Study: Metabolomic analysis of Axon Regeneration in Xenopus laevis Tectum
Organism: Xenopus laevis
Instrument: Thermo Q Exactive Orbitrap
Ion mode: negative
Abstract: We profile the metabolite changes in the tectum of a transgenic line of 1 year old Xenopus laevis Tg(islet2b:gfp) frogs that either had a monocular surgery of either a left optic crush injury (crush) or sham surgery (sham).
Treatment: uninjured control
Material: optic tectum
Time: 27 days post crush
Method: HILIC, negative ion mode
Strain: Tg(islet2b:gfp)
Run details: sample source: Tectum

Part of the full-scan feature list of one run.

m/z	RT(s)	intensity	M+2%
288.0880	19	4.4e3	-
172.9407	19	4.3e3	-
244.8069	19	4.2e3	-
180.8119	19	4.0e3	-
126.9793	19	3.9e3	-
110.9327	19	3.9e3	-
190.9967	19	3.9e3	-
181.8993	19	3.8e3	-
81.9770	19	3.6e3	-
195.8036	19	3.5e3	-
268.0610	19	3.4e3	-
68.9944	21	4.5e4	-
200.1189	21	4.2e4	-
391.1893	21	4.0e4	-
307.9611	21	4.0e4	-
383.1576	21	2.7e4	-
328.1283	21	1.9e4	-
218.8169	21	1.8e4	-
314.1127	21	1.1e4	-
166.0038	21	8.9e3	-
181.8602	21	7.5e3	-
222.8112	21	7.2e3	-
411.6535	21	6.4e3	-
423.2076	21	5.9e3	-
309.0667	21	3.9e3	-
165.9022	21	3.8e3	-
484.2645	21	3.6e3	-
87.7330	21	3.3e3	-
210.9003	21	3.1e3	-
257.8195	26	7.2e4	-
255.8223	26	6.9e4	-
190.9280	26	4.0e4	-
157.8715	26	3.9e4	-
116.9274	26	3.3e4	-
259.8165	26	2.7e4	-
173.0844	26	2.2e4	-
146.9378	26	8.9e3	-
445.6758	26	6.9e3	-
153.8678	26	4.9e3	-
253.8269	26	4.0e3	-
180.8779	26	3.9e3	-
119.9459	26	3.5e3	-
267.8483	26	3.3e3	-
107.9927	29	2.8e4	-
137.0081	29	2.1e4	-
118.0137	29	3.6e3	-
224.9825	30	1.4e4	-
148.9517	30	1.0e4	-
150.8886	31	5.2e3	-
68.9944	33	3.2e4	-
144.9909	33	2.2e4	-
439.6845	34	3.4e4	-
105.9593	34	3.3e4	-
441.6815	34	3.2e4	-
196.8109	34	2.8e4	-
142.8957	34	2.4e4	-
172.0910	34	1.0e4	-
172.0838	34	8.3e3	-
469.7127	34	5.7e3	-
195.8047	34	4.8e3	-
131.0353	34	3.7e3	-
180.8779	34	3.3e3	-
465.7189	34	3.1e3	-
248.9606	35	1.9e4	-
137.0081	35	1.8e4	-
316.9481	35	8.3e3	-
384.9359	35	4.4e3	-
138.8592	37	6.0e4	-
166.8324	37	1.0e4	-
136.9089	37	9.4e3	-
126.8800	37	7.9e3	-
191.8546	37	7.3e3	-
128.8771	37	5.5e3	-
197.8025	37	5.2e3	-
316.8013	37	3.7e3	-
160.8684	39	3.1e3	-
181.8603	41	7.2e3	-
225.7956	42	6.4e4	-
189.8576	42	5.7e4	-
305.9635	42	4.4e4	-
157.8703	42	4.3e4	-
180.8991	42	4.2e4	-
170.8702	42	3.4e4	-
68.9944	42	3.2e4	-
158.8459	42	2.7e4	-
172.8672	42	2.3e4	-
146.9378	42	2.2e4	-
248.9606	42	2.1e4	-
135.9700	42	2.1e4	-
144.9909	42	2.0e4	-
182.8961	42	1.7e4	-
178.8149	42	1.6e4	-
176.8167	42	1.5e4	-
166.8325	42	1.3e4	-
172.0832	42	1.2e4	-
224.8034	42	1.1e4	-
126.8800	42	9.1e3	-
192.9284	42	8.6e3	-
98.9056	42	7.6e3	-
156.0558	42	7.2e3	-
384.9357	42	6.6e3	-
234.7614	42	6.0e3	-
180.8119	42	5.6e3	-
128.8771	42	5.2e3	-
185.8651	42	4.9e3	-
199.7993	42	4.4e3	-
174.8643	42	4.1e3	-
222.8297	42	3.2e3	-
159.8686	44	1.8e4	-
107.9927	45	1.7e4	-
102.9557	45	9.0e3	-
134.8603	45	3.1e3	-
157.8715	47	6.8e4	-
164.0041	47	4.8e4	-
186.1031	47	4.4e4	-
198.8080	47	4.4e4	-
167.8360	47	4.3e4	-
439.6847	47	4.1e4	-
441.6817	47	3.9e4	-
180.9725	47	3.9e4	-
142.8957	47	3.5e4	-
200.1189	47	3.4e4	-
105.9593	47	3.1e4	-
196.8109	47	3.1e4	-
138.0046	47	2.9e4	-
159.8686	47	2.9e4	-
128.9586	47	2.7e4	-
443.6787	47	2.5e4	-
259.8165	47	2.5e4	-
437.6876	47	1.9e4	-
144.9226	47	1.5e4	-
172.0834	47	1.5e4	-
161.8416	47	1.4e4	-
197.8026	47	1.4e4	-
129.9748	47	1.1e4	-
469.7130	47	1.0e4	-
195.8056	47	9.7e3	-
445.6758	47	8.1e3	-
467.7161	47	7.8e3	-
265.8512	47	6.7e3	-
180.8779	47	6.3e3	-
119.9460	47	6.0e3	-
413.6503	47	5.2e3	-
165.8358	47	3.5e3	-
174.0878	47	3.4e3	-
181.8994	47	3.3e3	-
409.6564	47	3.3e3	-
435.6922	47	3.1e3	-
465.7190	47	3.1e3	-
258.8191	49	4.1e3	-
92.0058	51	6.6e4	-
198.8080	51	4.1e4	-
186.1032	51	3.7e4	-
82.9529	51	2.8e4	-
92.9269	51	6.0e3	-
179.8398	51	5.9e3	-
104.9528	51	5.4e3	-
160.8381	51	4.7e3	-
433.2361	51	4.5e3	-
288.0880	51	4.1e3	-
411.6535	51	4.0e3	-
157.8623	51	3.8e3	-
261.8135	51	3.7e3	-
415.6474	51	3.5e3	-
115.9196	52	5.4e3	-
196.8109	53	3.3e4	-
189.8576	53	2.9e4	-
128.9586	53	2.5e4	-
116.9275	53	2.3e4	-
135.9700	53	2.2e4	-
137.0082	53	2.1e4	-
197.8127	53	1.0e4	-
163.8387	53	1.0e4	-
189.9311	53	9.9e3	-
196.9466	53	8.7e3	-
471.7099	53	7.1e3	-
181.8369	53	6.6e3	-
256.8222	53	6.6e3	-
163.8462	53	6.5e3	-
195.8159	53	6.4e3	-
161.8491	53	5.9e3	-
159.8445	53	5.7e3	-
169.8733	53	4.9e3	-
253.8271	53	4.5e3	-
162.8416	53	4.2e3	-
245.9474	53	4.2e3	-
211.8306	53	4.1e3	-
221.9028	53	3.8e3	-
118.9298	53	3.4e3	-
249.9423	53	3.3e3	-
182.8995	53	3.2e3	-
117.9276	53	3.0e3	-
82.9707	54	6.9e4	-
68.9944	54	3.7e4	-
144.9909	54	2.8e4	-
81.9770	54	3.2e3	-
508.7053	54	3.2e3	-
157.8715	55	5.5e4	-
142.8957	55	2.3e4	-
135.9700	56	2.0e4	-
231.9316	56	1.6e4	-
172.0910	56	1.2e4	-
248.9734	57	4.8e3	-
214.1347	58	4.6e4	-
186.1031	58	4.1e4	-
173.0844	58	2.0e4	-
345.1836	58	1.4e4	-
148.9517	58	1.2e4	-
172.0833	58	1.1e4	-
156.0559	58	8.3e3	-
105.9593	59	3.4e4	-
506.7081	59	4.7e3	-
339.2332	59	3.4e3	-
138.8592	60	5.8e4	-
82.9707	60	5.6e4	-
142.8957	60	2.7e4	-
112.9824	60	1.5e4	-
190.9280	61	5.8e4	-
123.9010	61	5.7e4	-
227.7937	61	4.4e4	12
189.8575	61	2.3e4	-
312.7315	61	1.9e4	-
314.7293	61	1.7e4	-
84.9894	61	1.5e4	-
146.9377	61	1.5e4	-
235.9260	61	1.2e4	-
310.7336	61	1.1e4	-
230.7662	61	7.0e3	-
232.7639	61	6.3e3	-
316.7269	61	5.6e3	-
179.9800	61	5.3e3	-
132.8640	62	7.7e3	-
166.8325	64	1.0e4	-
98.9056	64	1.0e4	-
136.9089	64	5.1e3	-
189.8920	64	3.8e3	-
136.8644	64	3.1e3	-
180.8991	66	2.3e4	-
181.8603	66	8.3e3	-
182.8961	66	7.5e3	-
188.9326	66	3.2e3	-
92.0058	67	5.9e4	-
187.8605	67	4.9e4	-
142.8957	67	4.2e4	-
189.8576	67	3.6e4	-
158.8459	67	1.6e4	-
137.0082	67	1.6e4	-
248.9606	67	1.5e4	-
224.8034	67	1.0e4	-
102.9557	67	9.7e3	-
100.9038	67	6.8e3	-
191.8546	67	6.4e3	-
118.0135	67	6.1e3	-
264.9347	67	5.1e3	-
225.8972	67	4.5e3	-
104.9527	67	3.4e3	-
138.8592	68	6.6e4	-
186.1031	68	4.7e4	-
159.8686	68	2.5e4	-
196.8109	68	2.1e4	-
172.0837	68	1.2e4	-
316.9482	68	9.7e3	-
332.9224	68	5.0e3	-
196.9466	68	4.9e3	-
124.9540	68	4.4e3	-
180.8130	68	3.3e3	-
789.5726	68	3.2e3	-
172.0838	70	1.0e4	-
172.0923	70	6.2e3	-
346.1871	70	3.7e3	-
193.8151	71	6.6e4	-
105.9593	71	5.9e4	-
164.0041	71	4.4e4	-
187.8606	71	3.7e4	-
177.8649	71	3.4e4	-
107.9927	71	3.4e4	-
144.9909	71	3.1e4	-
194.9882	71	2.8e4	-
102.9557	71	9.6e3	-
180.8780	71	8.6e3	-
118.0135	71	8.2e3	-
181.8603	71	8.1e3	-
189.8915	71	3.8e3	-
199.8094	71	3.5e3	-
87.7298	71	3.1e3	-
164.8355	72	5.8e4	-
68.9944	72	4.3e4	-
138.0046	72	3.2e4	-
187.8938	72	1.2e4	-
197.8125	72	7.2e3	-
92.9268	72	4.3e3	-
148.9516	73	1.1e4	-
131.0352	74	3.9e3	-
178.8798	75	1.5e4	-
112.9875	76	4.7e3	-
144.9909	77	2.3e4	-
180.8779	77	5.5e3	-
187.8605	78	4.1e4	-
164.0040	78	3.9e4	-
190.9279	78	3.0e4	-
196.8109	78	2.4e4	-
135.9700	78	1.7e4	-
118.0135	78	9.3e3	-
108.9344	78	8.3e3	-
195.8047	78	6.0e3	-
411.6533	78	4.1e3	-
92.9268	78	3.9e3	-
94.9642	78	3.9e3	-
199.7993	78	3.9e3	-
195.8166	80	3.5e3	-
91.0043	82	1.7e4	-
107.9927	83	3.5e4	-
102.9557	83	1.1e4	-
98.9479	83	4.1e3	-
159.8686	84	6.6e4	-
142.8957	84	6.3e4	-
148.0065	84	6.3e4	-
68.9944	84	5.5e4	-
191.0000	84	5.5e4	-
135.9700	84	5.0e4	-
172.8672	84	4.6e4	-
177.8649	84	4.5e4	-
167.8360	84	4.5e4	-
209.8334	84	4.5e4	-
138.0046	84	4.3e4	-
146.9377	84	4.1e4	-
248.9606	84	4.0e4	-
441.6817	84	3.7e4	-
161.8416	84	3.5e4	-
144.9909	84	3.4e4	-
439.6846	84	3.3e4	-
166.8325	84	3.3e4	-
178.8149	84	3.1e4	-
224.8033	84	3.0e4	-
259.8164	84	3.0e4	-
176.8167	84	2.9e4	-
203.7987	84	2.9e4	-
186.0014	84	2.9e4	-
172.0912	84	2.8e4	-
218.8169	84	2.8e4	-
178.8798	84	2.7e4	-
182.8961	84	2.7e4	-
235.9260	84	2.6e4	-
172.0836	84	2.6e4	-
174.0940	84	2.6e4	-
231.9316	84	2.5e4	-
179.8617	84	2.5e4	-
309.9587	84	2.4e4	-
222.0802	84	2.2e4	-
189.9310	84	2.0e4	-
191.8546	84	1.9e4	-
126.8800	84	1.9e4	-
144.8927	84	1.8e4	-
316.9482	84	1.8e4	-
132.8692	84	1.7e4	-
129.9748	84	1.7e4	-
437.6876	84	1.5e4	-
132.8704	84	1.5e4	-
185.8651	84	1.4e4	-
264.9347	84	1.4e4	-
192.9284	84	1.4e4	-
215.8682	84	1.4e4	-
172.0904	84	1.3e4	-
226.8014	84	1.2e4	-
241.7579	84	1.2e4	-
166.0038	84	1.2e4	-
321.1031	84	1.2e4	-
248.8871	84	1.2e4	-
196.9466	84	1.1e4	-
467.7161	84	1.1e4	-
180.8779	84	1.1e4	-
179.9022	84	1.0e4	-
423.2075	84	1.0e4	-
181.8603	84	1.0e4	-
210.8837	84	9.4e3	-
203.8441	84	9.2e3	-
177.8441	84	9.2e3	-
445.6758	84	9.1e3	-
214.8797	84	9.1e3	-
188.9326	84	8.5e3	-
225.8971	84	8.3e3	-
222.8297	84	8.3e3	-
258.9161	84	8.3e3	-
224.0772	84	8.3e3	-
236.0808	84	8.3e3	-
384.9360	84	8.3e3	-
128.8771	84	7.8e3	-
181.8369	84	7.8e3	-
171.8703	84	7.7e3	-
161.8491	84	7.7e3	-
163.8462	84	7.4e3	-
124.9540	84	7.0e3	-
245.9474	84	6.8e3	-
310.7337	84	6.8e3	-
504.7112	84	6.8e3	-
232.7640	84	6.7e3	-
139.8960	84	6.7e3	-
211.8306	84	6.6e3	-
288.0881	84	6.5e3	-
238.0930	84	6.4e3	-
